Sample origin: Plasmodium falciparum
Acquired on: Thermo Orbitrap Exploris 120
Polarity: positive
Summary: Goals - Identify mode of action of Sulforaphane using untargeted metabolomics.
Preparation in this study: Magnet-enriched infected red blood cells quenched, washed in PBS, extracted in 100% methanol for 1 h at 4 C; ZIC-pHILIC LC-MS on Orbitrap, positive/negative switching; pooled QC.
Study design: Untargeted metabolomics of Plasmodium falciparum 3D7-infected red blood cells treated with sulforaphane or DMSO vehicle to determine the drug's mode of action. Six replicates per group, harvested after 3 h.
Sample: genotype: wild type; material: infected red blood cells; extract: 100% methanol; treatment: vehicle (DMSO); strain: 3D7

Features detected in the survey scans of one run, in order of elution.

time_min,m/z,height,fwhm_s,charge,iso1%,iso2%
6.36,730.538,2.5e5,49,-,-,-
6.36,476.330,2.5e5,9,-,-,-
6.38,810.601,2.3e6,68,-,-,-
6.38,383.218,8.2e5,77,-,-,-
6.38,383.183,3.3e5,10,-,-,-
6.38,769.557,3.2e5,46,-,-,-
6.38,734.378,3.1e5,14,-,-,-
6.38,213.094,2.9e5,15,-,-,-
6.38,800.616,2.6e5,15,-,-,-
6.39,176.128,3.9e5,24,-,-,-
6.39,753.562,2.4e5,13,-,-,-
6.41,152.071,1.4e6,10,-,-,-
6.41,283.140,4.0e5,15,-,-,-
6.41,743.542,3.7e5,18,-,-,-
6.41,435.331,2.8e5,9,-,-,-
6.42,758.223,4.9e5,70,-,-,-
6.42,670.980,2.7e5,6,-,-,-
6.42,613.182,2.6e5,73,-,-,-
6.45,168.065,1.3e6,14,-,-,-
6.45,686.201,5.8e5,119,1,43,-
6.48,400.244,8.6e5,85,-,-,-
6.48,340.273,4.0e5,19,-,-,-
6.48,212.102,2.7e5,8,-,-,-
6.50,150.055,3.9e5,9,-,-,-
6.50,660.557,3.2e5,47,-,-,-
6.50,796.585,2.6e5,59,-,-,-
6.51,656.416,2.5e5,8,-,-,-
6.51,377.146,2.5e5,11,-,-,-
6.51,307.212,2.4e5,10,-,-,-
6.53,310.140,1.7e6,19,1,18,-
6.53,484.745,7.2e5,14,2,58,-
6.53,232.154,6.8e5,12,-,-,-
6.53,400.198,6.6e5,16,-,-,-
6.53,773.589,4.1e5,46,-,-,-
6.53,286.310,3.0e5,39,-,-,-
6.53,373.233,2.9e5,22,-,-,-
6.53,313.176,2.7e5,36,-,-,-
6.53,361.139,2.5e5,15,-,-,-
6.54,531.256,1.7e6,14,1,28,-
6.54,838.562,4.8e5,75,1,59,-
6.57,194.067,5.0e5,12,-,-,-
6.57,430.222,2.8e5,33,-,-,-
6.59,183.160,2.9e5,72,-,-,-
6.62,638.573,5.8e5,70,-,-,-
6.64,263.139,1.2e6,15,-,-,-
6.64,627.433,4.5e5,126,1,40,-
6.64,227.183,3.4e5,17,-,-,-
6.64,300.780,2.8e5,50,-,-,-
6.65,219.134,2.4e6,33,-,-,-
6.65,276.196,1.2e6,103,-,-,-
6.65,471.354,1.1e6,55,-,-,-
6.65,258.279,5.1e5,45,-,-,-
6.65,248.141,4.0e5,11,-,-,-
6.65,542.428,2.3e5,45,-,-,-
6.67,612.557,4.0e5,36,1,39,-
6.67,625.283,2.9e5,12,-,-,-
6.68,247.135,4.2e5,9,-,-,-
6.70,212.088,4.0e5,28,-,-,-
6.70,233.915,3.7e5,72,-,-,-
6.70,213.094,3.6e5,10,-,-,-
6.70,472.357,2.7e5,47,-,-,-
6.70,321.192,2.6e5,10,-,-,-
6.70,639.575,2.6e5,61,-,-,-
6.73,403.198,1.7e6,21,1,23,-
6.73,229.182,3.5e5,12,-,-,-
6.73,340.249,3.5e5,8,-,-,-
6.73,247.136,3.0e5,4,-,-,-
6.73,365.128,2.8e5,23,-,-,-
6.73,193.134,2.7e5,60,-,-,-
6.74,340.273,5.1e5,18,-,-,-
6.74,453.316,3.4e5,33,-,-,-
6.74,259.165,3.3e5,76,-,-,-
6.74,100.076,2.9e5,107,-,-,-
6.74,220.137,2.5e5,36,-,-,-
6.76,257.150,3.5e5,37,-,-,-
6.76,227.168,3.3e5,16,-,-,-
6.77,272.233,4.4e5,94,-,-,-
6.79,679.481,3.5e5,13,-,-,-
6.80,452.322,5.2e5,135,-,-,-
6.80,302.117,4.7e5,13,-,-,-
6.80,232.118,3.0e5,21,-,-,-
6.80,999.705,2.8e5,56,1,63,-
6.82,400.701,2.6e5,8,-,-,-
6.82,213.095,2.5e5,6,-,-,-
6.82,566.428,2.4e5,26,-,-,-
6.85,759.223,3.4e5,58,-,-,-
6.86,213.094,3.4e5,5,-,-,-
6.88,340.273,5.2e5,12,2,42,-
6.88,387.188,4.4e5,19,-,-,-
6.88,262.119,3.4e5,16,-,-,-
6.88,305.124,2.3e5,17,-,-,-
6.89,628.309,2.9e5,8,-,-,-
6.91,87.625,1.0e6,7,-,-,-
6.91,220.118,8.7e5,16,-,-,-
6.91,268.104,8.5e5,13,-,-,-
6.92,72.081,1.2e6,104,-,-,-
6.92,302.676,3.6e5,16,2,34,-
6.92,679.542,3.6e5,12,-,-,-
6.94,144.982,2.0e6,106,-,-,-
6.94,128.071,5.4e5,99,-,-,-
6.94,213.095,2.9e5,5,-,-,-
6.96,247.111,5.1e5,22,-,-,-
6.96,245.095,4.1e5,11,-,-,-
6.96,389.812,2.8e5,21,-,-,-
6.97,524.283,8.2e5,17,1,26,-
6.97,239.114,6.8e5,17,-,-,-
6.97,134.027,3.2e5,11,-,-,-
6.97,435.333,3.1e5,5,-,-,-
6.97,155.154,2.3e5,12,-,-,-
6.99,262.645,7.6e5,15,2,20,-
6.99,300.278,6.6e5,81,-,-,-
7.00,251.070,6.9e5,17,-,-,-
7.02,340.246,5.2e5,22,-,-,-
7.02,227.168,3.7e5,22,-,-,-
7.02,229.182,2.9e5,13,-,-,-
7.03,213.094,3.1e5,8,-,-,-
7.06,365.207,4.5e5,63,-,-,-
7.08,343.161,2.6e6,15,1,17,-
7.08,340.273,4.6e5,13,-,-,-
7.08,314.092,3.3e5,14,-,-,-
7.08,229.182,3.0e5,19,-,-,-
7.08,272.161,2.9e5,15,-,-,-
7.08,198.149,2.5e5,62,-,-,-
7.09,104.071,1.7e6,92,-,-,-
7.09,113.107,8.2e5,101,-,-,-
7.09,513.238,4.9e5,23,-,-,-
7.09,190.107,4.3e5,33,-,-,-
7.09,328.139,3.6e5,17,-,-,-
7.11,89.071,6.4e5,78,-,-,-
7.11,237.090,4.3e5,18,-,-,-
7.11,728.344,3.7e5,18,-,-,-
7.11,679.481,3.4e5,9,-,-,-
7.11,145.134,2.6e5,49,-,-,-
7.12,84.622,8.4e5,34,-,-,-
7.12,145.097,5.7e5,46,-,-,-
7.12,331.254,2.7e5,16,-,-,-
7.14,462.349,2.2e6,40,2,55,-
7.14,629.849,4.7e5,15,2,62,-
7.15,501.267,1.1e6,15,-,-,-
7.18,84.510,1.8e6,28,-,-,-
7.18,234.077,7.7e5,48,-,-,-
7.18,361.140,4.2e5,13,-,-,-
7.20,727.341,1.2e6,14,2,56,-
7.20,625.323,9.2e5,15,-,-,-
7.21,199.181,4.0e5,126,-,-,-
7.21,72.044,2.8e5,26,-,-,-
7.23,300.780,3.0e5,5,-,-,-
7.23,90.055,2.5e5,47,-,-,-
7.23,99.055,2.4e5,37,-,-,-
7.24,971.673,5.8e5,71,-,-,-
7.24,340.246,5.4e5,15,2,46,-
7.24,212.088,5.1e5,27,-,-,-
7.24,227.655,3.8e5,28,-,-,-
7.24,227.168,3.6e5,15,-,-,-
7.24,340.278,2.8e5,33,-,-,-
7.24,416.241,2.6e5,16,-,-,-
7.26,199.217,6.7e5,62,-,-,-
7.26,213.178,3.5e5,39,-,-,-
7.26,86.060,2.7e5,22,-,-,-
7.29,626.326,3.1e5,17,-,-,-
7.29,250.051,3.0e5,35,-,-,-
7.30,340.272,5.2e5,15,-,-,-
7.30,453.317,3.1e5,14,-,-,-
7.32,235.689,6.8e5,38,-,-,-
7.34,423.183,8.3e5,63,1,19,-
7.34,652.333,2.6e5,12,-,-,-
7.35,307.212,3.9e5,21,-,-,-
7.37,418.291,9.9e5,26,1,24,-
7.37,212.089,4.4e5,23,-,-,-
7.37,227.169,3.3e5,23,-,-,-
7.40,136.062,1.8e6,12,-,-,-
7.40,150.112,1.2e6,10,-,-,-
7.40,395.215,7.0e5,25,-,-,-
7.40,288.093,5.8e5,79,-,-,-
7.40,318.145,4.5e5,17,-,-,-
7.40,172.116,4.4e5,68,-,-,-
7.40,444.245,3.5e5,14,-,-,-
7.40,413.149,2.4e5,7,-,-,-
7.41,298.151,1.7e6,15,1,14,-
7.41,175.108,8.7e5,17,-,-,-
7.41,312.192,4.9e5,24,-,-,-
7.41,453.316,2.6e5,5,-,-,-
7.43,162.076,2.7e5,15,-,-,-
7.44,423.235,2.1e6,15,1,19,-
7.44,215.175,3.7e5,98,-,-,-
7.44,227.170,2.5e5,10,-,-,-
7.46,212.121,2.4e6,15,2,26,-
7.46,255.145,2.0e6,21,-,-,-
7.46,554.285,6.8e5,16,-,-,-
7.46,355.223,5.6e5,31,-,-,-
7.46,679.543,5.1e5,28,-,-,-
7.46,374.161,3.1e5,10,-,-,-
7.46,326.182,2.6e5,14,-,-,-
7.46,331.254,2.4e5,14,-,-,-
7.47,162.149,2.0e6,31,-,-,-
7.47,549.748,1.5e6,15,-,-,-
7.47,349.767,1.3e6,24,2,29,-
7.47,214.099,4.8e5,55,-,-,-
7.47,340.273,4.3e5,14,-,-,-
7.47,227.183,3.7e5,56,-,-,-
7.49,348.257,3.7e5,39,-,-,-
7.49,400.219,3.4e5,24,-,-,-
7.49,286.678,3.3e5,19,-,-,-
7.52,972.675,3.1e5,89,-,-,-
7.52,276.728,3.0e5,25,-,-,-
7.52,215.094,2.7e5,76,-,-,-
7.52,256.149,2.7e5,27,-,-,-
7.53,261.088,2.0e6,47,-,-,-
7.53,344.201,1.3e6,18,-,-,-
7.53,702.498,7.1e5,38,-,-,-
7.53,493.244,6.4e5,16,-,-,-
7.53,679.473,5.9e5,80,-,-,-
7.53,352.165,4.1e5,9,-,-,-
7.53,661.334,4.0e5,10,-,-,-
7.53,340.248,3.6e5,6,-,-,-
7.53,695.105,3.6e5,11,-,-,-
7.55,581.297,2.2e6,12,1,28,-
7.55,697.522,1.7e6,31,1,38,12
7.55,724.570,1.2e6,65,-,-,-
7.55,550.249,7.6e5,14,2,38,-
7.55,710.275,6.7e5,22,-,-,-
7.55,571.345,4.8e5,8,-,-,-
7.55,472.176,3.5e5,35,-,-,-
7.56,413.207,1.2e6,14,-,-,-
7.56,286.176,1.1e6,16,-,-,-
7.56,74.096,1.0e6,124,-,-,-
7.56,114.066,9.6e5,11,-,-,-
7.56,212.101,4.1e5,69,-,-,-
7.56,239.094,4.0e5,11,-,-,-
7.56,227.168,3.6e5,28,-,-,-
7.56,538.119,2.8e5,15,-,-,-
7.58,112.087,1.6e6,84,-,-,-
7.58,95.060,1.3e6,95,-,-,-
7.58,146.980,1.1e6,98,-,-,-
7.58,186.124,6.9e5,106,-,-,-
7.58,241.113,3.8e5,15,-,-,-
7.58,526.874,3.1e5,20,-,-,-
7.58,703.500,2.7e5,9,-,-,-
7.59,327.170,6.3e5,20,-,-,-
7.59,1000.690,3.5e5,37,-,-,-
7.61,725.573,5.9e5,31,-,-,-
7.61,212.102,5.6e5,76,-,-,-
7.61,340.273,5.2e5,11,-,-,-
7.61,213.095,4.1e5,16,-,-,-
7.61,684.482,3.9e5,14,-,-,-
7.61,227.183,3.6e5,6,-,-,-
7.61,443.217,3.3e5,20,-,-,-
7.61,212.086,2.5e5,16,-,-,-
7.61,86.060,2.5e5,5,-,-,-
7.61,582.325,2.3e5,10,-,-,-
7.62,679.550,5.2e5,32,-,-,-
7.62,484.244,4.5e5,19,-,-,-
7.62,360.180,2.3e5,24,-,-,-
7.64,239.098,1.7e6,12,-,-,-
7.64,246.145,6.6e5,21,-,-,-
7.64,624.236,5.9e5,117,-,-,-
7.64,1026.715,5.6e5,38,-,-,-
7.64,948.374,4.2e5,21,-,-,-
7.64,279.093,3.2e5,29,-,-,-
7.64,679.561,2.5e5,16,-,-,-
7.64,855.476,2.4e5,6,-,-,-
7.65,348.773,8.0e5,45,-,-,-
7.67,612.557,2.3e5,11,-,-,-
7.68,999.687,8.3e5,44,-,-,-
7.68,240.632,7.1e5,9,-,-,-
7.68,253.085,6.3e5,16,-,-,-
7.68,219.098,4.4e5,17,-,-,-
7.68,276.144,4.1e5,17,-,-,-
7.68,381.177,3.2e5,19,-,-,-
7.70,294.155,1.4e6,18,-,-,-
7.70,532.254,6.5e5,17,-,-,-
7.70,350.186,4.0e5,43,-,-,-
7.70,684.382,3.0e5,15,-,-,-
7.70,343.173,2.8e5,12,-,-,-
7.70,396.188,2.5e5,6,-,-,-
7.72,684.582,5.8e5,5,-,-,-
7.72,432.307,5.4e5,59,-,-,-
7.72,893.395,4.6e5,18,1,64,-
7.72,226.102,4.3e5,18,-,-,-
7.72,790.844,2.8e5,15,-,-,-
7.73,399.187,7.3e5,18,1,28,-
7.73,628.286,5.9e5,18,-,-,-
7.73,237.196,5.3e5,83,-,-,-
7.73,480.256,2.6e5,11,-,-,-
7.75,90.091,2.4e6,8,-,-,-
7.75,239.121,6.2e5,7,-,-,-
7.75,213.095,4.6e5,11,-,-,-
7.75,270.148,3.2e5,21,-,-,-
7.75,192.123,3.1e5,13,-,-,-
7.75,850.431,3.0e5,14,-,-,-
7.75,205.118,2.5e5,17,-,-,-
7.76,239.093,6.1e5,6,-,-,-
7.76,977.256,4.7e5,9,-,-,-
7.76,1027.719,3.7e5,30,-,-,-
7.76,690.289,3.1e5,17,-,-,-
7.76,349.274,3.0e5,61,-,-,-
7.76,243.170,2.6e5,6,-,-,-
7.78,617.982,4.5e5,6,-,-,-
7.78,685.300,4.4e5,24,2,91,-
7.78,804.851,4.0e5,23,2,82,-
7.78,590.815,3.4e5,18,-,-,-
7.78,72.811,2.4e5,14,-,-,-
7.79,923.399,4.4e5,20,-,-,-
7.79,370.209,4.0e5,16,-,-,-
7.79,239.129,4.0e5,9,-,-,-
7.79,679.481,3.7e5,38,-,-,-
7.79,237.090,3.1e5,10,-,-,-
7.79,300.780,2.7e5,31,-,-,-
7.79,701.559,2.5e5,7,-,-,-
7.79,491.184,2.4e5,8,-,-,-
7.81,998.685,1.6e6,38,-,-,-
7.81,384.188,3.7e5,38,-,-,-
7.81,761.092,3.3e5,8,-,-,-
7.82,566.428,2.4e5,10,-,-,-
7.84,511.288,7.6e5,19,-,-,-
7.84,329.182,6.3e5,20,-,-,-
7.84,212.089,5.4e5,39,-,-,-
7.84,489.767,3.3e5,17,-,-,-
7.84,923.817,2.9e5,8,-,-,-
7.84,235.689,2.7e5,13,-,-,-
7.84,686.302,2.4e5,7,-,-,-
7.85,855.476,5.6e5,6,-,-,-
7.85,202.144,2.9e5,5,-,-,-
7.87,567.281,3.2e5,14,-,-,-
7.88,244.111,1.3e6,15,-,-,-
7.88,684.282,4.9e5,6,2,96,-
7.88,499.405,4.4e5,51,-,-,-
7.90,302.125,1.1e6,8,-,-,-
7.90,409.212,8.8e5,51,-,-,-
7.90,194.085,7.2e5,93,-,-,-
7.90,239.126,7.0e5,15,-,-,-
7.90,880.382,6.1e5,13,-,-,-
7.90,679.550,5.7e5,9,-,-,-
7.90,212.089,5.7e5,20,-,-,-
7.90,225.131,5.6e5,28,-,-,-
7.90,340.273,5.4e5,11,-,-,-
7.90,200.128,4.2e5,33,-,-,-
7.90,684.883,4.0e5,20,-,-,-
7.90,255.109,3.9e5,9,-,-,-
7.90,124.087,3.9e5,19,-,-,-
7.90,760.090,3.8e5,5,-,-,-
7.90,526.372,3.7e5,14,-,-,-
7.90,651.339,3.5e5,16,-,-,-
7.90,546.304,3.5e5,13,-,-,-
7.90,231.134,3.4e5,42,-,-,-
7.90,182.190,3.1e5,26,-,-,-
7.90,273.655,3.0e5,14,-,-,-
7.91,804.350,6.5e5,18,-,-,-
7.91,923.900,4.4e5,19,2,69,-
7.91,239.132,4.3e5,6,-,-,-
7.91,276.728,3.1e5,24,-,-,-
7.91,270.148,3.1e5,15,-,-,-
7.91,343.173,2.5e5,9,-,-,-
7.93,926.391,5.2e5,15,-,-,-
7.93,760.221,3.0e5,39,-,-,-
7.93,473.174,2.4e5,16,-,-,-
7.93,613.182,2.4e5,17,-,-,-
7.95,760.870,5.2e5,5,-,-,-
7.95,192.138,4.9e5,38,-,-,-
7.95,472.376,3.4e5,14,-,-,-
7.95,360.180,2.6e5,8,-,-,-
7.96,383.138,1.2e6,14,-,-,-
7.96,319.140,6.7e5,18,-,-,-
7.96,235.075,6.4e5,23,-,-,-
7.96,924.484,2.9e5,9,-,-,-
7.96,312.265,2.9e5,38,-,-,-
7.96,842.719,2.7e5,7,-,-,-
7.98,939.896,5.6e5,32,-,-,-
7.98,1024.700,3.1e5,38,-,-,-
7.99,678.350,2.4e6,18,1,40,-
7.99,375.145,2.2e6,13,1,15,-
7.99,760.312,1.2e6,7,-,-,-
7.99,273.084,9.5e5,8,-,-,-
7.99,760.758,9.0e5,8,-,-,-
7.99,106.086,5.9e5,12,-,-,-
7.99,977.385,4.3e5,23,-,-,-
7.99,229.182,3.6e5,43,-,-,-
7.99,687.201,3.2e5,10,-,-,-
8.01,138.043,1.1e6,9,-,-,-
8.01,166.089,8.4e5,24,-,-,-
8.01,182.104,7.1e5,6,-,-,-
8.01,88.076,7.0e5,15,-,-,-
8.01,168.077,6.6e5,14,-,-,-
8.01,689.296,6.4e5,60,-,-,-
8.01,145.097,4.4e5,8,-,-,-
8.01,500.190,3.7e5,36,-,-,-
8.01,292.133,2.6e5,6,-,-,-
8.02,241.113,8.5e5,5,-,-,-
8.02,245.186,5.4e5,64,-,-,-
8.02,760.981,3.6e5,16,-,-,-
8.02,297.159,2.8e5,17,-,-,-
8.02,112.050,2.8e5,10,-,-,-
8.04,475.326,1.8e6,33,1,36,-
8.04,684.783,5.3e5,6,-,-,-
8.04,442.257,5.0e5,12,-,-,-
8.04,285.167,3.9e5,34,-,-,-
8.04,300.278,3.7e5,19,-,-,-
8.04,977.688,3.2e5,10,-,-,-
8.04,213.087,2.7e5,15,-,-,-
8.05,145.134,1.2e6,12,-,-,-
